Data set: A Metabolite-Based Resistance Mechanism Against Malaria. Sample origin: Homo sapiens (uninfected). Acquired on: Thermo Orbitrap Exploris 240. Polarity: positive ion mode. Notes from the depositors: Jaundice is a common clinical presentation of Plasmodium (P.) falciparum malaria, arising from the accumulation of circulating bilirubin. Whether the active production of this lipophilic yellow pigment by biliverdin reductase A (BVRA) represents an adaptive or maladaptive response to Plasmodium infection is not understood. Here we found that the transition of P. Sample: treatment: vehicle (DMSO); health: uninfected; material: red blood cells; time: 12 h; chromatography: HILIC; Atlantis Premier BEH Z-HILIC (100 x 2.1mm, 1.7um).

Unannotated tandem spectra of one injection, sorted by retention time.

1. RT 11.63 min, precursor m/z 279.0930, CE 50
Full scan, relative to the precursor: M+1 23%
```text
(279.094, 100)
(73.632, 56)
(69.638, 51)
(147.768, 50)
(219.059, 47)
(60.976, 45)
(67.166, 43)
(120.208, 43)
(94.290, 43)
```

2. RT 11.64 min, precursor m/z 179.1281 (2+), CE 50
```text
(84.081, 100)
(179.128, 46)
(228.171, 46)
(70.065, 38)
(152.070, 32)
(229.155, 31)
(67.054, 27)
(147.613, 21)
(92.078, 19)
(85.065, 17)
```

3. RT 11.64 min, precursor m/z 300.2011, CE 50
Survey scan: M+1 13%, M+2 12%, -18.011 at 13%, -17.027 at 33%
```text
(179.308, 100)
(86.725, 99)
(93.728, 96)
(255.353, 95)
(65.103, 88)
```

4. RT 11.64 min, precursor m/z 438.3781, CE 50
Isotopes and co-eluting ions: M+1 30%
```text
(348.953, 100)
(89.060, 81)
(67.074, 81)
(157.200, 68)
```

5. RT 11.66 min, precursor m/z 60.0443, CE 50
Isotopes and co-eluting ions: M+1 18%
```text
(60.044, 100)
(43.018, 36)
(42.034, 2)
(57.593, 1)
```

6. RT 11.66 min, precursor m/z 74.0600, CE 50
```text
(46.065, 100)
(74.060, 5)
```

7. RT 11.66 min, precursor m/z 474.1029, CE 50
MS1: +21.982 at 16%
```text
(184.073, 100)
(218.812, 48)
(52.720, 44)
(60.081, 44)
(86.295, 42)
(101.463, 41)
(197.278, 40)
(52.518, 39)
(82.824, 38)
```

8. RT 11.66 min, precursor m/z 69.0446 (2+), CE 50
```text
(69.045, 100)
(61.242, 13)
(53.025, 13)
(104.199, 12)
(107.132, 12)
(42.300, 11)
(46.834, 11)
(42.722, 11)
```

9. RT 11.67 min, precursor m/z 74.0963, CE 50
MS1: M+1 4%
```text
(74.096, 100)
(46.065, 10)
```

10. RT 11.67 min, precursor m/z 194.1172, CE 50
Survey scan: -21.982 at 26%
```text
(135.044, 100)
(194.117, 56)
(58.065, 29)
(107.049, 14)
```

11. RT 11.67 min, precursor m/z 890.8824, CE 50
```text
(1103.125, 100)
(1837.230, 100)
(1245.417, 78)
(1049.930, 73)
```

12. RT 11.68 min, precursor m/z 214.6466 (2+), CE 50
```text
(70.065, 100)
(56.345, 93)
(72.338, 75)
```

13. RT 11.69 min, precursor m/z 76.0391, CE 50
```text
(76.095, 100)
```

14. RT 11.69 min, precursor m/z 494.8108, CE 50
```text
(134.676, 100)
(106.619, 93)
(82.460, 91)
(119.800, 90)
(54.916, 88)
(459.986, 84)
```

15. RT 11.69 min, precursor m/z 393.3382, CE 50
```text
(322.255, 100)
(69.643, 22)
(65.474, 21)
(169.320, 21)
(88.992, 20)
```

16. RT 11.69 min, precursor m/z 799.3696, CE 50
```text
(110.072, 100)
(98.943, 90)
(95.091, 87)
(98.110, 86)
```

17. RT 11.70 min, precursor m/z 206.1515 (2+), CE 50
```text
(206.152, 100)
(84.081, 29)
(58.065, 27)
(70.065, 14)
(241.154, 10)
(60.081, 8)
(184.157, 5)
(138.091, 3)
(128.107, 3)
(183.149, 2)
```

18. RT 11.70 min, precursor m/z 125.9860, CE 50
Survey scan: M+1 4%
```text
(108.045, 100)
(45.051, 21)
(70.101, 19)
```

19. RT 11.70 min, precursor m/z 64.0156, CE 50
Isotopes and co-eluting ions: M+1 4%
```text
(49.416, 100)
(44.721, 86)
(56.365, 84)
```

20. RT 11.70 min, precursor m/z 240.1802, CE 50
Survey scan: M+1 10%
```text
(58.065, 100)
(176.984, 51)
(128.107, 49)
(53.076, 43)
```

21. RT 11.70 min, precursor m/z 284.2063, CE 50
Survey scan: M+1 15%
```text
(95.064, 100)
(70.098, 97)
(63.194, 89)
(60.237, 78)
```

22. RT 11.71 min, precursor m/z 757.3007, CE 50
```text
(536.767, 100)
(111.579, 93)
(488.336, 90)
(119.700, 88)
(154.607, 86)
(334.159, 86)
(81.389, 83)
```

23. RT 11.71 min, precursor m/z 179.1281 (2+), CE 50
```text
(84.081, 100)
(179.128, 54)
(70.065, 40)
(228.170, 39)
(152.070, 28)
(229.154, 26)
(67.054, 25)
(147.612, 25)
(92.078, 19)
(85.065, 18)
```

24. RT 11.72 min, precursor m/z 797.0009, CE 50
```text
(110.071, 100)
(84.081, 69)
(86.097, 52)
(170.970, 35)
(794.611, 34)
(146.075, 34)
(107.918, 32)
(275.072, 29)
```

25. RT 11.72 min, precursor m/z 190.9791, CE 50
```text
(99.279, 100)
(136.586, 94)
(109.194, 93)
(85.285, 90)
(121.527, 90)
(80.854, 89)
(103.418, 89)
(43.932, 88)
(63.611, 86)
```

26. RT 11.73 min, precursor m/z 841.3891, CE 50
```text
(639.758, 100)
```

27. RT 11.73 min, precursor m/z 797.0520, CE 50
```text
(686.133, 100)
(739.444, 98)
(784.807, 93)
(563.356, 90)
(670.368, 87)
(650.846, 85)
(493.188, 85)
(556.490, 83)
(411.576, 82)
(520.102, 82)
```

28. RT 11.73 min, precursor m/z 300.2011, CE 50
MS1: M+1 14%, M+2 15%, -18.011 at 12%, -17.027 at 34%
```text
(94.428, 100)
(53.479, 93)
(237.681, 84)
(94.439, 83)
(113.420, 82)
(249.765, 73)
(77.718, 69)
```

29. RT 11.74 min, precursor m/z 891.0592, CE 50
```text
(491.859, 100)
(808.544, 75)
(587.477, 73)
(425.309, 70)
(731.164, 68)
(488.417, 67)
(423.073, 66)
(758.180, 64)
(765.609, 64)
(468.231, 63)
```

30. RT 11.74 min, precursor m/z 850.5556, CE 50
```text
(370.467, 100)
(88.991, 95)
(132.005, 90)
(148.878, 89)
```
